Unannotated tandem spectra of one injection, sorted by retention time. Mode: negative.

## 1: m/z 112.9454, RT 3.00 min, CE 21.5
# s, above 20% of base peak
68.9942

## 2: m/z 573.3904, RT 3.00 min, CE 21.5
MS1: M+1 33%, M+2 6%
# s, above 20% of base peak
513.3692; 288.2927
# m, 5-20%
57.0422
# w, below 5%
224.0688

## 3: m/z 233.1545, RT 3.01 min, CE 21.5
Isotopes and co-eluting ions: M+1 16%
# s, above 20% of base peak
233.1543
# w, below 5%
83.0486; 188.9415; 218.8545; 51.0213; 148.1111; 78.9404

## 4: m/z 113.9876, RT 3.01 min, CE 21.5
# s, above 20% of base peak
97.9298; 68.9943; 69.9976
# m, 5-20%
113.9876
# w, below 5%
74.0997

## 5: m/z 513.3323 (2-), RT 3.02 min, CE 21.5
# s, above 20% of base peak
288.2927
# m, 5-20%
224.0690
# w, below 5%
242.0780

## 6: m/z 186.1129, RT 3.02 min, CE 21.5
# s, above 20% of base peak
186.1128; 125.0959
# m, 5-20%
71.0578; 158.8918; 142.8969; 71.0629; 99.9241; 71.0661; 127.8884
# w, below 5%
60.0785

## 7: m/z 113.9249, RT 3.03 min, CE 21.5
# s, above 20% of base peak
113.9249
# m, 5-20%
68.9942; 97.9298; 69.9976
# w, below 5%
103.0444

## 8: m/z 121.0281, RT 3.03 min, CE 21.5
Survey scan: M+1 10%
# s, above 20% of base peak
121.0282
# w, below 5%
94.0281; 62.9080; 94.0923; 68.0810

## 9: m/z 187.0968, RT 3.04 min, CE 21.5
# s, above 20% of base peak
187.0969; 125.0959
# m, 5-20%
113.9249; 159.8927; 99.9244; 143.8978; 142.8965; 158.8919; 115.9196
# w, below 5%
98.9381; 116.9270; 100.9320

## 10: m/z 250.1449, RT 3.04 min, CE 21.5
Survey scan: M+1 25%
# s, above 20% of base peak
250.1448
# w, below 5%
204.9792; 103.9187; 162.9153; 60.0520

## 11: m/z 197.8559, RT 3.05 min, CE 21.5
# s, above 20% of base peak
197.8558
# w, below 5%
112.9842; 153.0910; 148.0364; 70.0024; 96.9244; 175.8662

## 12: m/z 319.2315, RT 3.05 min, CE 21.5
# s, above 20% of base peak
319.2311
# m, 5-20%
71.0615; 71.0649; 275.7871
# w, below 5%
71.0567; 95.9862; 243.8147; 71.0681

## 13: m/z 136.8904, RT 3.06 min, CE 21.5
# s, above 20% of base peak
136.8905
# m, 5-20%
93.0332
# w, below 5%
92.1244

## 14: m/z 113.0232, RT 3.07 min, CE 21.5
# s, above 20% of base peak
68.9943

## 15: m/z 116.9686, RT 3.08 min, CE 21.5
# s, above 20% of base peak
99.9243
# m, 5-20%
100.9245; 116.9661

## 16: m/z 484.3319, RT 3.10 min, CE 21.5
# s, above 20% of base peak
287.2863; 484.3311
# m, 5-20%
288.2925; 196.0369
# w, below 5%
158.1781

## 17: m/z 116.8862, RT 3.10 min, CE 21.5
# s, above 20% of base peak
99.9243
# m, 5-20%
100.9246; 116.8830

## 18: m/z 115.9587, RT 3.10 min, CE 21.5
# s, above 20% of base peak
99.9244
# w, below 5%
115.9615

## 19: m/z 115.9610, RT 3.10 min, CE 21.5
# s, above 20% of base peak
99.9243
# m, 5-20%
71.0595
# w, below 5%
115.9577

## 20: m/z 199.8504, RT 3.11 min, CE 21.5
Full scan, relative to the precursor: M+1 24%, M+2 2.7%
# s, above 20% of base peak
199.8504
# w, below 5%
99.9242

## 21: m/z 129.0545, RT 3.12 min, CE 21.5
# s, above 20% of base peak
99.9245; 84.9836; 85.0281; 129.0543; 84.9374

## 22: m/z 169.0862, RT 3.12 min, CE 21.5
# s, above 20% of base peak
125.0961; 169.0860; 70.8835
# m, 5-20%
125.0599

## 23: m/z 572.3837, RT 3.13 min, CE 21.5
# s, above 20% of base peak
512.3630; 513.3690; 287.2865
# m, 5-20%
288.2928; 56.9303
# w, below 5%
555.1479; 564.2666; 516.6231; 56.9279; 353.7933; 57.0338

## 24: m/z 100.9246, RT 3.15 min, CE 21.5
# s, above 20% of base peak
100.9321; 99.9243; 100.9246
# w, below 5%
100.9015; 100.9669

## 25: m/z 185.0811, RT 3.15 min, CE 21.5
# s, above 20% of base peak
141.0911; 185.0810; 156.8940; 140.8985
# m, 5-20%
123.0803; 116.9271; 99.9241; 117.9270; 88.9602

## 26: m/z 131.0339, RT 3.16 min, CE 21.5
# s, above 20% of base peak
113.9248; 99.9244
# m, 5-20%
87.0435; 71.0606; 131.0336; 98.9377; 71.0640
# w, below 5%
85.0643; 71.0551; 113.0230

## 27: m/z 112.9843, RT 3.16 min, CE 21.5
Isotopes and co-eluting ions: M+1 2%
# s, above 20% of base peak
68.9942
# m, 5-20%
112.9843

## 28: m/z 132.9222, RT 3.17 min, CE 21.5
# s, above 20% of base peak
115.9194
# m, 5-20%
132.9222; 100.9322
# w, below 5%
116.9196; 71.0545

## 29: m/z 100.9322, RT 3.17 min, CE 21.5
# s, above 20% of base peak
100.9321
# m, 5-20%
69.0297
# w, below 5%
69.0257

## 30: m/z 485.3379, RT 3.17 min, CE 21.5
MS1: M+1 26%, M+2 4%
# s, above 20% of base peak
288.2927; 485.3380
# m, 5-20%
196.0373
# w, below 5%
53.9276; 214.0480

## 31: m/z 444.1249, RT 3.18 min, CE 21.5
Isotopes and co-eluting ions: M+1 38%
# s, above 20% of base peak
399.1266; 99.9243; 144.9219; 115.9192
# m, 5-20%
100.9326; 199.8502; 231.2848; 199.8024; 223.1689

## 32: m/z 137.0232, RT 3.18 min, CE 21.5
# s, above 20% of base peak
137.0236; 93.0331
# m, 5-20%
108.0201; 99.9240

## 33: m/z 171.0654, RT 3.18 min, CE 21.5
# s, above 20% of base peak
127.0751; 71.0602; 171.0656; 71.0639
# m, 5-20%
111.0801; 71.0550; 109.0644; 115.9198; 127.1121; 158.1708; 73.0752

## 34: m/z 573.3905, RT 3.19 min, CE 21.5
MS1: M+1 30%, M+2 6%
# s, above 20% of base peak
513.3690; 288.2926
# m, 5-20%
57.0422
# w, below 5%
224.0687

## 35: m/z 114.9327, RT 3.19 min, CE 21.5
# s, above 20% of base peak
114.9328; 99.9243
# m, 5-20%
97.9298; 68.9941

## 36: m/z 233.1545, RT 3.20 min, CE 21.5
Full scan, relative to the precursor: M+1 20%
# s, above 20% of base peak
233.1544
# w, below 5%
70.0369; 70.0412; 188.9424; 83.0487; 130.0248

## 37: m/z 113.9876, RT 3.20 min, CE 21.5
# s, above 20% of base peak
97.9299; 68.9943; 69.9976
# m, 5-20%
113.9874
# w, below 5%
52.9443

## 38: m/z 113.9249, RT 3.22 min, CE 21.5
# s, above 20% of base peak
113.9249
# m, 5-20%
97.9298; 68.9942; 69.9976

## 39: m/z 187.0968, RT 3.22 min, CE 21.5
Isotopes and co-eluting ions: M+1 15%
# s, above 20% of base peak
187.0968; 125.0959
# m, 5-20%
143.8977; 113.9249; 158.8923; 115.9193; 159.8928; 142.8972
# w, below 5%
99.9243; 59.0122; 98.9379; 126.0995; 116.9271; 97.9302

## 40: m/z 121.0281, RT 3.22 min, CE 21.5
# s, above 20% of base peak
121.0282
# m, 5-20%
69.9314; 69.9356
# w, below 5%
94.0283; 53.0137; 80.9192; 100.9252

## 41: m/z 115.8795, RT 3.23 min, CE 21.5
# s, above 20% of base peak
99.9244; 69.6275

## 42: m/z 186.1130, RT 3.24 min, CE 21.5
# s, above 20% of base peak
186.1128; 125.0960
# m, 5-20%
71.0595; 142.8969; 158.8924; 99.9239; 71.0637; 71.0668; 115.9192
# w, below 5%
101.0282; 124.0383; 141.9043; 157.0157

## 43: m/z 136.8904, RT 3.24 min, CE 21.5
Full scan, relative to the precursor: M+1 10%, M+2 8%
# s, above 20% of base peak
136.8906
# m, 5-20%
93.0331
# w, below 5%
135.1661

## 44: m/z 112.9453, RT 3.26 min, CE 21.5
# s, above 20% of base peak
68.9943
# w, below 5%
69.1475

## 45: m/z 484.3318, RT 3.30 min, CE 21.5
# s, above 20% of base peak
287.2863; 484.3318
# m, 5-20%
288.2921; 196.0377
# w, below 5%
287.3187; 214.0484; 182.0332

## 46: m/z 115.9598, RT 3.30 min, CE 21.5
# s, above 20% of base peak
99.9244

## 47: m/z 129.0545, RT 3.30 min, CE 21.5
# s, above 20% of base peak
99.9244; 84.9837; 129.0543; 97.9298; 85.0280

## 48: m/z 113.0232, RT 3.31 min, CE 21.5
# s, above 20% of base peak
68.9942

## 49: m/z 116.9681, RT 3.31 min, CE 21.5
# s, above 20% of base peak
99.9243
# m, 5-20%
100.9245; 116.9705

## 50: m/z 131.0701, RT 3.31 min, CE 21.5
# s, above 20% of base peak
113.9249; 99.9244; 87.0435
# m, 5-20%
131.0702; 71.0593; 85.0643; 71.0631; 98.9376
# w, below 5%
71.0664; 102.8827

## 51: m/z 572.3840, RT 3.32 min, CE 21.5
# s, above 20% of base peak
512.3627; 287.2864; 513.3699
# m, 5-20%
70.8836; 56.9305
# w, below 5%
288.2927; 224.0701; 70.8808

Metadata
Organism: Solanum lycopersicum
MS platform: Thermo Q Exactive Plus Orbitrap
Study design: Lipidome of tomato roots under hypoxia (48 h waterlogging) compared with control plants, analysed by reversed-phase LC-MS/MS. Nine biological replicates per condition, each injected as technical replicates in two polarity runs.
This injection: extract: isopropanol/chloroform/methanol lipid extraction; method: C30 reversed phase, negative mode; strain: Moneymaker; material: roots; treatment: control (no waterlogging)
Study: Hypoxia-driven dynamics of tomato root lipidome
